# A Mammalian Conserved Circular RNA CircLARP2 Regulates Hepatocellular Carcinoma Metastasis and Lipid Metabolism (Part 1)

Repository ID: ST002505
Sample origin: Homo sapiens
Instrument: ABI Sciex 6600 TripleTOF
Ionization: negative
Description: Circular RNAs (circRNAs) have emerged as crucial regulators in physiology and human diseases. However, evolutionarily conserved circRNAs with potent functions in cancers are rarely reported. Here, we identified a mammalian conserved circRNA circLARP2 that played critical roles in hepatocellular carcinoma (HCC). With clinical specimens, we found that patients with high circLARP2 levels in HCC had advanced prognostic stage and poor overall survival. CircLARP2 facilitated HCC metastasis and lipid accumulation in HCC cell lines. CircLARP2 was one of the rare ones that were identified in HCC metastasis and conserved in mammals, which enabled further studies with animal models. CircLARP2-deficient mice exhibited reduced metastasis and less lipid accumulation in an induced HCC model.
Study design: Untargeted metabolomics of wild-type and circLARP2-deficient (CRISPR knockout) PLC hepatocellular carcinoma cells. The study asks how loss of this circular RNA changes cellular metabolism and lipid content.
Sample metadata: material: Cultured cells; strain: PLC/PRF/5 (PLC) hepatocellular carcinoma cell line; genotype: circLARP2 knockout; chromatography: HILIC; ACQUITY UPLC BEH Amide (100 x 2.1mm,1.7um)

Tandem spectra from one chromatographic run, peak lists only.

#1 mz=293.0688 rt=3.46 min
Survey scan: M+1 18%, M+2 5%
[135.029,999] / [293.065,232] / [92.029,139] / [201.041,139] / [231.051,139] / [249.061,139] / [95.018,93] / [96.955,93] / [136.034,93] / [149.045,93] / [177.037,93] / [189.041,93] / [92.019,46] / [92.932,46] / [108.017,46] / [136.040,46] / [137.024,46] / [137.037,46] / [153.104,46] / [176.029,46] / [185.036,46] / [186.023,46]

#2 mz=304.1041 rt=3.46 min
[135.029,999] / [136.032,390] / [268.078,358] / [267.069,272] / [172.066,170] / [89.970,24] / [92.025,24]

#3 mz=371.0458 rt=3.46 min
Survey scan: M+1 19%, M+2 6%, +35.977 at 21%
[135.033,999] / [268.078,313] / [136.031,159] / [172.064,159] / [92.022,106] / [267.071,106] / [87.969,53] / [89.963,53] / [108.018,53] / [177.047,53] / [213.050,53] / [239.002,53] / [291.012,53]

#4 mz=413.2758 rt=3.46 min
[255.091,999] / [135.034,169] / [375.124,135] / [130.086,67] / [212.083,67] / [241.070,67] / [256.088,67] / [257.103,67] / [278.022,67] / [371.048,67] / [74.020,34] / [89.973,34] / [92.018,34] / [119.979,34] / [144.869,34] / [181.135,34] / [197.967,34] / [208.125,34] / [213.041,34] / [257.088,34] / [376.127,34] / [395.081,34]

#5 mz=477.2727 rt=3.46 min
[477.273,999] / [179.075,599] / [255.093,599] / [88.037,400] / [130.086,200] / [201.127,200] / [241.063,200] / [293.063,200] / [375.141,200] / [433.232,200]

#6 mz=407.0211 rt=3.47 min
[135.029,999] / [371.040,457] / [255.086,274] / [138.988,183] / [140.970,183] / [212.081,183] / [231.057,183] / [241.065,183] / [275.055,183] / [371.013,183] / [70.941,91] / [87.974,91] / [123.945,91] / [195.969,91] / [205.058,91] / [238.999,91] / [271.100,91] / [291.009,91] / [309.023,91] / [335.017,91] / [353.029,91] / [371.067,91]

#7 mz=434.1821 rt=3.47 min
[195.975,999] / [398.204,999] / [140.975,666] / [142.972,666] / [255.136,666] / [371.048,666] / [92.932,333] / [135.026,333] / [144.863,333] / [193.974,333] / [275.062,333] / [366.176,333]

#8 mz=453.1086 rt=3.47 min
[398.196,999] / [135.034,666] / [317.060,666] / [75.008,333] / [85.032,333] / [198.078,333] / [229.048,333] / [255.140,333]

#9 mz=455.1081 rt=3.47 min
[229.043,999] / [267.073,999] / [293.065,999] / [319.072,999] / [453.085,999] / [453.255,999]

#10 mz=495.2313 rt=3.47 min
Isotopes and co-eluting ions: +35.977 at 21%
[451.205,999] / [116.069,200] / [246.974,200] / [334.117,200]

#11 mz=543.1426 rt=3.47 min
[407.103,999] / [135.036,846] / [271.056,677] / [142.972,338] / [163.081,338] / [349.093,338] / [451.178,338] / [455.283,338] / [134.050,169] / [195.969,169] / [195.981,169] / [250.974,169] / [293.070,169] / [407.074,169] / [407.202,169] / [408.087,169] / [451.211,169] / [493.332,169]

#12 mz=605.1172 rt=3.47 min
[429.086,999] / [135.028,749] / [429.066,749] / [543.138,749] / [437.471,500] / [87.973,250] / [113.023,250] / [140.973,250] / [197.971,250] / [271.070,250] / [349.088,250] / [384.470,250] / [384.964,250] / [408.982,250] / [451.196,250] / [455.280,250]

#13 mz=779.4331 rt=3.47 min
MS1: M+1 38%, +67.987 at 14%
[779.440,999] / [429.074,54] / [744.184,54]

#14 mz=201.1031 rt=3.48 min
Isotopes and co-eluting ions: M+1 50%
[74.022,999] / [42.000,666] / [58.026,666] / [116.048,333]

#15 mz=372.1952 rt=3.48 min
[135.038,999] / [267.069,749] / [277.186,749] / [294.218,749] / [74.027,500] / [130.082,500] / [136.035,500] / [225.196,500] / [338.218,500] / [41.998,250] / [92.026,250] / [135.024,250] / [276.193,250] / [294.204,250] / [326.207,250] / [338.185,250] / [342.186,250]

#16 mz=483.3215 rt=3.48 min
[483.324,999] / [226.217,238] / [127.054,146] / [145.060,146] / [229.137,109] / [293.264,109] / [337.250,109] / [421.318,109] / [109.038,73] / [110.024,73] / [195.979,73] / [229.124,73] / [277.195,73] / [284.213,73] / [439.307,73] / [447.146,73] / [448.163,73] / [126.015,36] / [135.023,36] / [142.972,36] / [146.065,36] / [172.106,36]

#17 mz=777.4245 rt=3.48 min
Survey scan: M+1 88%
[777.416,999] / [483.324,196] / [226.219,78] / [690.467,78] / [419.261,39] / [439.316,39] / [581.314,39] / [685.440,39] / [718.373,39] / [774.950,39] / [775.036,39]

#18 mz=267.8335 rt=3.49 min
[135.034,999] / [136.034,995] / [108.023,45] / [92.029,38] / [109.027,35] / [93.028,28]

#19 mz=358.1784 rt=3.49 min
[135.031,999] / [136.032,941] / [280.205,507] / [263.175,284] / [74.023,208] / [89.973,156] / [312.197,156] / [324.190,156] / [41.999,104] / [72.996,104] / [87.971,104] / [109.016,104] / [142.967,104] / [150.055,104] / [268.075,104] / [70.944,52] / [72.944,52] / [92.929,52] / [93.022,52] / [108.011,52] / [123.052,52] / [125.938,52]

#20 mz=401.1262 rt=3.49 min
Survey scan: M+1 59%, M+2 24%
[263.170,999] / [255.086,749] / [136.040,500] / [280.203,500] / [312.192,500] / [324.198,500] / [59.011,250] / [94.927,250] / [135.023,250] / [135.036,250] / [212.076,250] / [255.102,250] / [262.189,250] / [263.184,250] / [265.175,250] / [280.217,250] / [296.096,250]

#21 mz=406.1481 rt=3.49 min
[267.076,999] / [135.028,636] / [371.045,477] / [193.978,318] / [243.118,318] / [74.023,159] / [87.970,159] / [140.975,159] / [142.972,159] / [213.041,159] / [231.126,159] / [246.981,159] / [255.080,159] / [268.064,159] / [370.058,159] / [370.155,159]

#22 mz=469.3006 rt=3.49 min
[96.008,999] / [110.021,372] / [185.057,372] / [283.229,372] / [380.250,372] / [88.036,248] / [168.026,248] / [354.279,248] / [433.255,248] / [469.297,248] / [41.993,124] / [98.023,124] / [113.035,124] / [135.026,124] / [141.065,124] / [143.041,124] / [193.976,124] / [195.969,124] / [197.971,124] / [267.064,124] / [330.102,124]

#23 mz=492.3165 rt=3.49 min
[492.321,999] / [154.060,409] / [193.974,409] / [195.971,409] / [195.983,272] / [197.977,272] / [199.971,272] / [207.081,272] / [250.976,272] / [250.989,272] / [283.233,272] / [301.972,272] / [305.987,272] / [448.315,272] / [87.974,136] / [109.040,136] / [135.031,136] / [142.969,136] / [144.963,136] / [190.064,136] / [197.963,136] / [226.811,136]

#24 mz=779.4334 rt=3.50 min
[779.439,999] / [492.321,61] / [127.944,30] / [207.083,30] / [241.004,30] / [741.400,30]

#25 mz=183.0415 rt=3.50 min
[139.058,999] / [54.037,617] / [111.064,463] / [42.000,154] / [52.019,154] / [81.044,154]

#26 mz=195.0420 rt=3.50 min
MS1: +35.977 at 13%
[139.058,999] / [41.997,333] / [75.001,333] / [111.056,333]

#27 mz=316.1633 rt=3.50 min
[151.024,999] / [203.086,277] / [91.053,139] / [143.122,139] / [193.039,139] / [245.096,139] / [283.068,139] / [86.021,69] / [98.021,69] / [116.033,69] / [116.048,69] / [122.034,69] / [135.046,69] / [150.033,69] / [158.060,69] / [159.086,69] / [159.097,69] / [165.041,69] / [169.100,69]

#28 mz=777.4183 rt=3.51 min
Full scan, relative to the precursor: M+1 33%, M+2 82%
[255.093,999] / [212.078,151] / [257.092,76] / [375.129,76] / [428.713,76]

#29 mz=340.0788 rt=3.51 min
[172.062,999] / [304.102,136] / [130.087,63] / [183.152,63] / [119.048,42] / [155.120,42] / [92.927,21] / [123.056,21] / [146.866,21] / [155.045,21] / [181.095,21] / [183.141,21] / [188.070,21] / [192.045,21] / [209.130,21] / [217.097,21] / [227.131,21] / [249.078,21] / [296.101,21] / [304.077,21]

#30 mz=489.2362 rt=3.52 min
[459.230,999] / [489.232,447] / [189.069,336] / [116.069,79] / [415.228,63] / [427.245,53] / [373.230,50] / [142.974,40] / [140.976,33] / [173.098,33] / [185.097,33] / [242.181,33] / [303.135,33] / [460.219,33] / [471.214,33] / [193.978,27] / [195.977,27] / [286.175,27] / [301.976,27] / [141.068,20] / [190.072,20] / [203.100,20]

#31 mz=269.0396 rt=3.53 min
[135.029,999] / [137.037,161] / [136.035,116] / [92.026,51] / [108.021,51] / [143.044,35] / [92.930,25] / [94.928,22]

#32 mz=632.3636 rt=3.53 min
[573.282,999] / [632.355,871] / [135.031,346] / [264.784,205] / [122.985,135] / [136.030,135] / [143.043,135] / [262.785,135] / [266.800,135] / [493.325,135] / [596.326,135] / [94.922,70] / [136.037,70] / [137.037,70] / [140.981,70] / [146.862,70] / [240.104,70] / [262.767,70] / [268.798,70] / [284.763,70] / [322.724,70] / [324.734,70]

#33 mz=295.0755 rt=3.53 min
[111.056,999] / [74.023,666] / [119.049,666] / [133.059,666] / [180.064,666] / [202.076,666] / [217.099,666] / [40.019,333] / [93.029,333] / [96.032,333] / [97.042,333] / [107.049,333] / [146.869,333] / [155.048,333] / [160.077,333] / [176.066,333] / [180.073,333] / [249.085,333]

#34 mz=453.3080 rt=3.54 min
[453.312,999] / [130.086,666] / [135.034,666] / [317.067,666] / [113.039,333] / [164.064,333] / [174.049,333] / [180.073,333] / [199.180,333] / [214.029,333] / [317.042,333] / [409.305,333]

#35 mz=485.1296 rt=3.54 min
[447.179,999] / [447.152,666] / [135.029,333] / [390.147,333] / [449.160,333] / [453.294,333]

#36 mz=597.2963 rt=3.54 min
[459.224,999] / [597.304,831] / [489.236,276] / [189.068,198] / [437.265,198] / [152.992,149] / [302.160,149] / [283.269,99] / [286.185,99] / [302.991,99] / [303.970,99] / [460.216,99] / [471.235,99] / [87.969,50] / [116.071,50] / [173.086,50] / [193.972,50] / [195.967,50] / [197.967,50] / [268.807,50] / [286.159,50] / [298.162,50]

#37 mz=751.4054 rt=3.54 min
[437.265,999] / [597.297,999] / [597.335,999] / [749.025,999] / [241.000,500] / [307.099,500] / [334.685,500] / [419.246,500] / [459.224,500] / [466.980,500] / [579.289,500] / [685.345,500] / [685.378,500] / [715.367,500] / [715.415,500] / [734.079,500]

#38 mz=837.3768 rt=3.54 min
[801.411,999] / [751.400,667] / [837.379,434] / [750.514,317] / [771.379,317] / [571.000,238] / [727.379,238] / [757.355,238] / [757.393,238] / [498.993,158] / [515.978,158] / [516.668,158] / [552.012,158] / [552.662,158] / [570.976,158] / [588.654,158] / [727.356,158] / [750.495,158] / [750.552,158] / [751.446,158] / [752.382,158] / [771.406,158]

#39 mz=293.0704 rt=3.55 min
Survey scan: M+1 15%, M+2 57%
[135.033,999] / [151.024,471] / [293.072,174] / [215.085,131] / [43.001,87] / [108.025,87] / [231.047,87] / [249.061,87] / [283.065,87] / [92.025,44] / [95.011,44] / [136.021,44] / [136.032,44] / [144.863,44] / [150.021,44] / [150.031,44] / [201.031,44] / [203.038,44] / [203.054,44] / [245.048,44] / [275.047,44] / [291.069,44]

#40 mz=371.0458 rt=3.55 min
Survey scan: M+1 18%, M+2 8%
[135.034,999] / [201.043,268] / [95.010,134] / [231.049,134] / [239.004,134] / [275.045,134]

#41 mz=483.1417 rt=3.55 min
[447.155,999] / [135.029,547] / [142.970,182] / [423.041,182] / [429.150,182]

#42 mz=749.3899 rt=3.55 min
[749.383,999] / [165.016,112] / [455.115,112] / [504.258,112] / [608.483,112] / [683.371,112] / [684.348,112] / [705.155,112] / [714.334,112]

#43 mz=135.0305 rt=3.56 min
[99.930,999] / [65.018,238] / [92.021,79]

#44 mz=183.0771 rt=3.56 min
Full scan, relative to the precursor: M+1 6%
[99.925,999] / [109.018,999]

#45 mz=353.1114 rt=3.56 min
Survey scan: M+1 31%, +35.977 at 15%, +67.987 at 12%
[135.031,999] / [267.076,533] / [180.066,62] / [141.065,46] / [46.998,31] / [70.944,31] / [74.029,31] / [87.971,31] / [93.034,31] / [136.035,31] / [139.056,31] / [140.976,31] / [219.110,31] / [261.125,31] / [267.112,31]

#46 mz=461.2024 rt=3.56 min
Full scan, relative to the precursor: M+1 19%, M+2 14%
[461.199,999] / [195.975,591] / [140.973,569] / [241.070,489] / [193.982,453] / [376.124,309] / [142.972,266] / [246.981,251] / [248.972,181] / [87.969,109] / [123.950,109] / [250.978,109] / [299.980,109] / [301.976,109] / [89.969,73] / [144.972,73] / [197.969,73] / [303.972,73] / [327.139,73] / [376.156,73] / [377.124,73] / [425.191,73]

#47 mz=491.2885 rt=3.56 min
[491.295,999] / [142.970,450] / [193.978,360] / [195.965,360] / [461.202,360] / [130.087,270] / [197.965,270] / [197.979,270] / [356.987,270] / [135.029,180] / [140.978,180] / [144.967,180] / [179.083,180] / [191.063,180] / [248.974,180] / [250.969,180] / [292.075,180] / [303.972,180] / [360.207,180] / [87.970,90] / [123.948,90] / [125.946,90]

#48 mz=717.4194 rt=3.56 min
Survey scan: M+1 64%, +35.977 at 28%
[717.428,999] / [461.223,93] / [491.258,93] / [491.295,93] / [197.961,46] / [199.965,46] / [300.745,46] / [354.266,46] / [570.990,46] / [631.440,46] / [687.399,46]

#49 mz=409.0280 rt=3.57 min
[195.977,999] / [135.028,861] / [371.045,529] / [142.970,420] / [140.975,350] / [70.948,291] / [87.971,291] / [123.948,291] / [193.979,291] / [373.037,233] / [89.967,175] / [197.969,175] / [231.055,175] / [72.941,117] / [123.053,117] / [125.947,117] / [184.066,117] / [353.029,117] / [371.012,117] / [373.053,117] / [42.001,58] / [92.022,58]

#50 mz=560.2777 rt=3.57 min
[530.253,999] / [530.273,855] / [135.033,192] / [142.970,192] / [144.867,192] / [146.868,192] / [268.798,192] / [293.069,192] / [302.155,192] / [480.295,192] / [480.316,192] / [152.886,96] / [244.127,96] / [312.711,96] / [320.130,96] / [326.743,96] / [371.039,96] / [481.314,96] / [542.096,96] / [542.253,96]

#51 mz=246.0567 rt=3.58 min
[46.996,999] / [154.063,999]

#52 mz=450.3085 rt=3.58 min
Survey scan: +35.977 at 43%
[450.307,999] / [123.061,121] / [371.050,121] / [432.021,121] / [74.021,61] / [135.028,61] / [136.034,61] / [154.060,61] / [172.075,61] / [370.049,61] / [372.039,61] / [414.289,61]

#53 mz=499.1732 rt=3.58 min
[195.975,999] / [197.969,749] / [283.238,749] / [389.148,749] / [70.949,500] / [87.974,500] / [89.974,500] / [140.981,500] / [142.975,500] / [193.981,500] / [248.979,500] / [250.978,500] / [260.106,500] / [301.976,500] / [356.976,500] / [380.261,500] / [450.295,500] / [463.192,500] / [72.938,250] / [96.011,250] / [110.022,250] / [123.942,250]

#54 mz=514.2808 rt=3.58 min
[514.281,999] / [193.979,69] / [299.980,41] / [123.953,27] / [140.975,27] / [142.974,27] / [195.973,27] / [248.976,27] / [354.991,27] / [407.984,27] / [455.288,27] / [87.967,14] / [89.969,14] / [135.028,14] / [197.965,14] / [249.973,14] / [250.969,14] / [300.988,14] / [301.969,14] / [352.963,14] / [356.976,14]

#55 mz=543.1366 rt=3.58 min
[135.034,999] / [407.108,422] / [543.134,420] / [514.297,401] / [271.065,209] / [195.981,97] / [140.973,65] / [157.035,65] / [193.977,65] / [248.976,65] / [250.974,65] / [349.090,65] / [408.109,65] / [142.967,32] / [197.967,32] / [275.059,32] / [293.055,32] / [301.988,32] / [303.970,32] / [303.987,32] / [317.075,32] / [347.077,32]

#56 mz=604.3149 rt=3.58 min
[604.316,999] / [140.976,346] / [544.310,346] / [574.322,346] / [87.971,230] / [262.785,230] / [354.975,230] / [409.985,230] / [568.143,230] / [569.144,230] / [570.224,230] / [89.967,115] / [108.918,115] / [116.068,115] / [123.948,115] / [142.965,115] / [193.979,115] / [195.971,115] / [260.152,115] / [261.132,115] / [266.775,115] / [266.807,115]

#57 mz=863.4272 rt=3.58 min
[819.395,999] / [193.974,500] / [604.282,500] / [604.348,500] / [764.630,500]

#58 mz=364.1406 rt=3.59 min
[135.031,999] / [94.922,333] / [95.971,333] / [228.057,333]

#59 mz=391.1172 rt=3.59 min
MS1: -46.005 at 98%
[123.058,999] / [83.052,500] / [97.035,500] / [100.002,500] / [193.985,500] / [58.996,250] / [74.027,250] / [83.058,250] / [100.013,250] / [111.058,250] / [127.035,250] / [135.026,250] / [140.973,250] / [155.045,250] / [183.148,250] / [189.071,250] / [201.029,250]

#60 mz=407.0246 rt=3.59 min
[371.045,999] / [135.034,836] / [140.973,373] / [193.975,249] / [70.943,125] / [87.970,125] / [92.025,125] / [127.039,125] / [189.071,125] / [203.052,125] / [231.040,125] / [238.222,125] / [238.995,125] / [327.035,125] / [353.037,125] / [370.047,125]
